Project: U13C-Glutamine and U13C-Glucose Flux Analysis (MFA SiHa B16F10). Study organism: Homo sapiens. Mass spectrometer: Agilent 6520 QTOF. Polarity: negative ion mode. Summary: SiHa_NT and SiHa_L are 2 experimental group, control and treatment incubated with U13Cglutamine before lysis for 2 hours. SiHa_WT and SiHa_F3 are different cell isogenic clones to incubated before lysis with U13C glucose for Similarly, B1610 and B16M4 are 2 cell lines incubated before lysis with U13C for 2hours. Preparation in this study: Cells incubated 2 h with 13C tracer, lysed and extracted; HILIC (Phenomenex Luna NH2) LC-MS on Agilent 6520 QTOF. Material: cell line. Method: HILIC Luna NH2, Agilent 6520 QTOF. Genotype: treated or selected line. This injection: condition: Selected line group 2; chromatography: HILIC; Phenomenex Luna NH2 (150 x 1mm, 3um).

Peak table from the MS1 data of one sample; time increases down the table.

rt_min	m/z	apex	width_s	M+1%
7.99	200.051	1.3e3	24	-
8.00	238.023	2.8e3	22	-
8.00	265.045	2.0e3	18	-
8.00	259.089	1.6e3	10	-
8.00	352.113	1.5e3	24	-
8.00	286.976	1.4e3	60	-
8.02	375.152	1.6e3	20	-
8.05	178.003	1.2e3	13	-
8.07	391.124	2.3e3	13	-
8.07	286.974	1.3e3	13	-
8.09	768.543	2.8e3	81	-
8.12	181.963	3.8e3	35	-
8.14	777.562	1.6e3	25	-
8.15	762.528	1.6e3	91	-
8.19	183.960	1.6e3	32	-
8.19	769.545	1.3e3	63	-
8.19	295.080	1.3e3	23	-
8.20	245.090	2.0e3	27	-
8.20	328.149	1.9e3	38	-
8.20	304.061	1.5e3	10	-
8.20	368.245	1.3e3	8	-
8.22	292.069	3.4e3	64	-
8.22	294.069	1.4e3	37	-
8.22	824.572	1.3e3	9	-
8.24	391.119	2.7e3	91	-
8.24	327.031	1.8e3	10	-
8.25	787.532	3.7e3	71	-
8.25	521.106	1.4e3	22	-
8.29	166.016	3.2e3	59	-
8.29	761.517	2.9e3	72	-
8.29	332.088	1.2e3	15	-
8.29	825.570	1.1e3	46	-
8.29	677.545	1.1e3	86	-
8.30	846.618	1.3e3	13	-
8.35	521.112	1.7e3	10	33
8.35	465.167	1.2e3	26	-
8.37	417.072	1.6e3	57	-
8.37	763.526	1.4e3	50	-
8.37	798.557	1.3e3	66	-
8.39	120.043	1.5e3	32	-
8.39	258.918	1.5e3	24	-
8.40	329.092	1.9e3	23	-
8.40	193.052	1.7e3	41	-
8.42	390.126	1.3e3	32	-
8.45	405.150	2.5e3	23	-
8.45	574.492	2.4e3	67	45
8.45	823.573	2.2e3	58	-
8.45	846.612	1.5e3	14	-
8.47	743.540	2.8e3	75	-
8.47	795.552	2.6e3	78	-
8.47	684.594	1.5e3	82	-
8.47	824.562	1.3e3	53	-
8.49	331.103	1.5e3	23	-
8.50	520.113	1.2e3	40	-
8.50	330.917	1.2e3	29	-
8.52	822.571	2.4e3	63	-
8.52	326.029	2.0e3	27	-
8.52	330.087	1.5e3	20	-
8.52	744.545	1.3e3	86	-
8.54	797.554	2.3e3	75	-
8.54	576.495	1.3e3	57	-
8.55	799.557	1.4e3	51	-
8.57	329.089	2.3e3	10	-
8.59	176.034	2.6e3	27	-
8.62	263.054	1.8e3	23	-
8.65	636.210	1.6e3	86	-
8.69	519.110	2.7e3	48	-
8.69	779.563	2.0e3	102	-
8.69	285.093	1.7e3	17	-
8.70	796.553	2.6e3	114	-
8.70	777.558	2.1e3	110	-
8.70	92.925	1.1e3	40	-
8.72	754.549	2.8e3	85	51
8.72	331.103	2.3e3	12	-
8.72	445.217	1.5e3	11	-
8.75	775.539	2.7e3	79	-
8.75	753.549	1.9e3	83	-
8.75	828.566	1.3e3	67	-
8.75	306.067	1.2e3	45	-
8.77	175.083	3.3e3	33	-
8.77	519.109	2.6e3	30	-
8.77	146.061	1.4e3	33	-
8.77	187.105	1.2e3	35	-
8.79	220.053	1.4e3	7	-
8.79	800.551	1.2e3	74	-
8.80	341.029	1.4e3	43	-
8.84	778.556	3.0e3	70	-
8.84	553.180	1.7e3	29	-
8.85	176.006	3.3e3	36	-
8.85	288.064	2.8e3	113	-
8.85	804.583	1.3e3	86	-
8.89	326.025	2.1e3	6	-
8.89	250.044	1.3e3	14	-
8.89	271.153	1.1e3	11	-
8.90	572.492	1.6e3	68	-
8.90	846.608	1.1e3	11	-
8.90	784.566	1.1e3	27	-
8.92	339.030	3.0e3	49	-
8.92	178.005	1.6e3	22	-
8.92	573.492	1.4e3	57	-
